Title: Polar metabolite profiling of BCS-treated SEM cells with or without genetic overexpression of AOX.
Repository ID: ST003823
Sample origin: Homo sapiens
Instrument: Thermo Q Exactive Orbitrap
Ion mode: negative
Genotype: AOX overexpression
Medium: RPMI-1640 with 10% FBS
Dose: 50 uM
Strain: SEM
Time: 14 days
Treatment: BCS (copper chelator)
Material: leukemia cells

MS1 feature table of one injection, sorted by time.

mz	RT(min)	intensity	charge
83.014	6.07	1.0e6	-
192.023	6.07	7.5e5	-
208.986	6.07	3.5e5	-
148.033	6.07	2.7e5	-
228.993	6.07	2.3e5	-
118.014	6.07	2.3e5	-
422.003	6.07	1.8e5	-
321.046	6.07	1.8e5	-
72.993	6.07	1.7e5	-
263.041	6.07	1.5e5	-
210.983	6.07	1.3e5	-
205.160	6.07	1.2e5	-
185.112	6.07	8.9e4	-
146.046	6.07	7.6e4	-
246.005	6.07	6.9e4	-
415.009	6.09	1.5e5	-
275.037	6.09	1.1e5	-
608.975	6.09	9.9e4	-
372.026	6.09	9.5e4	-
135.030	6.09	1.1e6	-
365.035	6.09	5.7e5	1
115.040	6.09	3.2e5	-
131.091	6.09	2.7e5	-
73.029	6.09	2.5e5	-
154.014	6.09	2.4e5	-
384.050	6.09	2.0e5	-
407.028	6.09	1.8e5	-
539.011	6.09	1.8e5	-
288.041	6.09	1.7e5	-
88.988	6.09	1.7e5	-
275.028	6.09	1.5e5	-
146.017	6.09	1.2e5	-
249.149	6.09	9.7e4	-
762.970	6.09	9.1e4	-
129.058	6.09	8.9e4	-
411.048	6.09	7.1e4	-
392.047	6.09	7.1e4	-
389.052	6.11	7.5e4	-
383.047	6.12	1.2e6	-
174.012	6.12	6.6e5	-
226.996	6.12	6.4e5	-
780.952	6.12	4.3e5	-
373.022	6.12	3.4e5	-
390.049	6.12	2.8e5	-
144.030	6.12	2.6e5	-
275.001	6.12	2.1e5	-
131.023	6.12	1.9e5	-
395.175	6.12	1.8e5	-
281.248	6.12	1.7e5	-
153.990	6.12	1.5e5	-
156.996	6.12	1.4e5	-
290.012	6.12	1.2e5	-
509.033	6.12	1.1e5	-
135.986	6.12	1.1e5	-
287.005	6.12	9.7e4	-
247.026	6.12	8.6e4	-
231.012	6.12	8.0e4	-
245.039	6.12	7.8e4	-
626.956	6.12	7.0e4	-
363.175	6.12	7.0e4	-
574.035	6.12	7.0e4	-
87.009	6.14	1.1e6	-
217.020	6.14	9.9e5	-
71.014	6.14	6.7e5	-
234.033	6.14	5.0e5	-
401.057	6.14	3.7e5	-
127.004	6.14	2.9e5	-
744.987	6.14	1.1e5	-
213.186	6.14	1.1e5	-
356.999	6.14	1.1e5	-
226.012	6.14	1.1e5	-
228.001	6.14	1.0e5	-
294.179	6.14	1.0e5	-
131.035	6.14	1.0e5	-
84.009	6.14	9.9e4	-
136.101	6.14	8.6e4	-
116.035	6.14	7.9e4	-
112.004	6.14	7.7e4	-
275.135	6.14	5.9e4	-
261.010	6.16	1.9e5	-
558.025	6.16	6.7e4	-
289.037	6.17	1.3e6	-
165.040	6.17	1.2e6	-
556.024	6.17	1.0e6	-
408.046	6.17	7.4e5	-
427.054	6.17	3.7e5	-
126.986	6.17	3.6e5	-
288.040	6.17	3.2e5	-
124.988	6.17	3.1e5	-
278.012	6.17	2.0e5	-
363.039	6.17	1.7e5	-
423.058	6.17	1.7e5	-
175.013	6.17	1.5e5	-
307.047	6.17	1.4e5	-
564.021	6.17	1.3e5	-
425.003	6.17	1.2e5	-
277.144	6.17	1.2e5	-
139.998	6.17	1.1e5	-
216.030	6.17	9.5e4	-
185.986	6.17	7.6e4	-
